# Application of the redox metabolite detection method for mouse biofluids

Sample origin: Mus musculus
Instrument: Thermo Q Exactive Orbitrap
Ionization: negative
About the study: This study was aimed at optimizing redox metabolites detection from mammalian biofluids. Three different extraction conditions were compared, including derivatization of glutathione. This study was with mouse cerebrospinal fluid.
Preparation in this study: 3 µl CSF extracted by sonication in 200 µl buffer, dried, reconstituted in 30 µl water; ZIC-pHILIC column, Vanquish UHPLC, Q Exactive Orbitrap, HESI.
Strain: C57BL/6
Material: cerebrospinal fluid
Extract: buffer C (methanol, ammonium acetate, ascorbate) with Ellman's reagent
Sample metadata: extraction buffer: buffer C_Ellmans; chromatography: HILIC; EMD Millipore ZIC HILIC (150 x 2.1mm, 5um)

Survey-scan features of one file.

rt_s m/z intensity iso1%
665 253.002 4.0e4 -
665 93.019 3.2e4 -
667 203.056 9.2e4 -
667 383.018 5.5e4 -
667 215.056 5.1e4 -
667 112.012 4.4e4 -
667 127.076 4.0e4 -
669 517.997 7.8e4 28
672 381.982 1.9e5 15
674 437.031 3.5e4 -
674 121.041 3.3e4 -
676 158.944 4.0e4 -
676 224.916 4.0e4 -
676 259.022 3.9e4 -
677 382.965 1.1e5 -
678 118.999 4.3e5 -
678 180.958 6.4e4 -
678 351.058 5.6e4 -
678 99.045 3.4e4 -
680 228.932 8.6e4 -
680 149.009 6.6e4 -
680 204.913 4.0e4 -
680 262.907 3.5e4 -
683 135.971 5.2e5 -
683 197.977 9.8e4 -
683 362.994 6.9e4 -
685 162.960 7.4e4 -
685 246.930 4.0e4 -
686 351.058 7.2e4 -
687 394.938 2.3e5 -
687 394.944 1.8e5 -
687 96.977 9.3e4 -
687 135.045 5.5e4 -
687 365.975 4.9e4 -
687 220.147 3.9e4 -
688 395.008 7.0e4 -
688 328.925 3.3e4 -
689 89.024 3.6e5 -
689 88.988 2.3e5 -
689 123.999 2.0e5 -
689 232.925 4.7e4 -
689 259.961 3.6e4 -
689 194.940 3.5e4 -
689 241.145 3.2e4 -
689 294.180 3.1e4 -
690 570.998 1.3e5 23
690 398.956 6.1e4 -
690 365.993 4.4e4 -
690 261.980 4.2e4 -
691 426.937 5.9e5 16
691 138.986 4.2e5 -
691 260.993 4.2e5 11
691 229.987 2.9e5 -
691 276.987 2.5e5 -
691 350.976 2.3e5 -
691 321.985 2.3e5 15
691 416.947 1.6e5 17
691 277.996 1.3e5 -
691 98.743 1.1e5 -
691 275.013 8.0e4 -
691 303.975 7.1e4 -
691 362.994 6.5e4 -
691 273.976 5.8e4 -
691 410.960 5.7e4 -
691 531.943 5.1e4 -
691 275.979 4.8e4 -
691 456.940 3.7e4 -
691 184.961 3.7e4 -
691 224.083 3.4e4 -
691 301.011 3.4e4 -
691 343.968 3.2e4 -
691 312.008 3.2e4 -
693 185.987 5.6e4 -
693 256.927 3.8e4 -
696 216.934 8.9e4 -
696 277.996 6.3e4 -
696 380.048 5.6e4 -
696 278.998 5.1e4 -
696 141.092 4.2e4 -
696 102.056 3.8e4 -
696 221.030 3.6e4 -
696 250.910 3.5e4 -
696 168.961 3.4e4 -
697 281.015 7.4e4 -
697 289.949 5.0e4 -
697 273.006 4.7e4 -
698 210.972 3.0e5 -
698 265.020 2.6e5 -
698 150.963 1.4e5 -
698 128.968 8.8e4 -
698 209.976 8.5e4 -
698 148.967 3.4e4 -
698 202.942 3.3e4 -
698 365.932 3.1e4 -
700 288.950 4.9e5 -
700 110.970 2.7e5 -
700 200.965 2.6e5 -
700 220.940 1.3e5 -
700 144.946 9.5e4 -
700 244.929 6.0e4 -
700 184.938 5.6e4 -
700 238.912 4.6e4 -
700 222.935 4.3e4 -
700 132.995 4.1e4 -
700 262.927 3.5e4 -
700 178.095 3.4e4 -
702 287.953 1.2e5 -
702 197.977 9.5e4 -
702 348.917 5.3e4 -
702 290.947 4.1e4 -
703 270.939 1.5e5 -
704 426.937 3.3e5 -
704 121.030 3.3e5 -
704 265.020 3.0e5 -
704 110.025 2.6e5 6
704 582.980 2.4e5 24
704 204.999 2.3e5 -
704 138.986 2.1e5 -
704 118.942 2.0e5 -
704 570.998 1.8e5 -
704 260.993 1.8e5 -
704 229.986 1.5e5 -
704 276.987 1.3e5 -
704 273.006 1.3e5 -
704 321.985 1.2e5 -
704 364.991 1.1e5 -
704 185.969 1.0e5 -
704 350.975 9.7e4 -
704 277.995 8.4e4 -
704 366.928 7.6e4 -
704 362.994 7.4e4 -
704 136.040 7.3e4 -
704 212.002 7.2e4 -
704 278.999 6.7e4 -
704 332.063 5.8e4 -
704 275.014 5.7e4 -
704 215.056 5.5e4 -
704 295.885 3.7e4 -
704 137.024 3.7e4 -
704 365.975 3.6e4 -
704 287.002 3.5e4 -
704 290.986 3.2e4 -
707 313.004 1.2e5 -
707 208.938 6.1e4 -
707 390.982 4.1e4 -
707 172.143 3.3e4 -
709 134.047 4.1e4 -
709 176.933 3.4e4 -
709 113.061 3.2e4 -
711 492.933 1.8e5 -
711 260.993 1.4e5 -
711 617.155 1.4e5 23
711 276.987 7.8e4 -
711 229.986 7.7e4 -
711 321.985 7.1e4 -
711 194.928 6.5e4 -
711 350.976 5.7e4 -
711 534.942 4.5e4 -
711 116.983 4.0e4 -
711 219.015 3.7e4 -
713 142.015 2.8e5 -
713 216.909 2.4e5 -
713 216.015 2.1e5 -
713 158.935 1.5e5 -
713 124.017 1.4e5 -
713 96.977 8.4e4 -
713 308.073 7.6e4 -
713 98.956 6.9e4 -
713 125.024 6.6e4 -
713 123.009 5.8e4 -
713 272.041 5.1e4 -
713 367.052 4.8e4 -
713 192.910 4.8e4 -
713 336.859 4.2e4 -
713 150.002 3.8e4 -
715 152.918 7.9e4 -
715 548.991 7.8e4 29
715 238.892 6.2e4 -
715 260.873 5.3e4 -
715 136.940 5.0e4 -
715 189.041 4.0e4 -
718 135.971 4.8e5 -
718 89.024 4.3e5 -
718 224.906 9.1e4 -
718 394.938 7.1e4 -
718 118.041 6.9e4 -
718 317.936 3.6e4 -
718 339.918 3.5e4 -
718 114.020 3.4e4 -
719 503.981 1.2e5 -
719 394.992 7.8e4 -
719 410.960 4.6e4 -
719 474.898 3.9e4 -
720 426.938 1.5e5 19
720 155.018 5.8e4 -
720 570.998 5.0e4 -
720 169.014 4.8e4 -
720 381.982 4.3e4 -
720 398.967 4.3e4 -
720 451.987 4.1e4 -
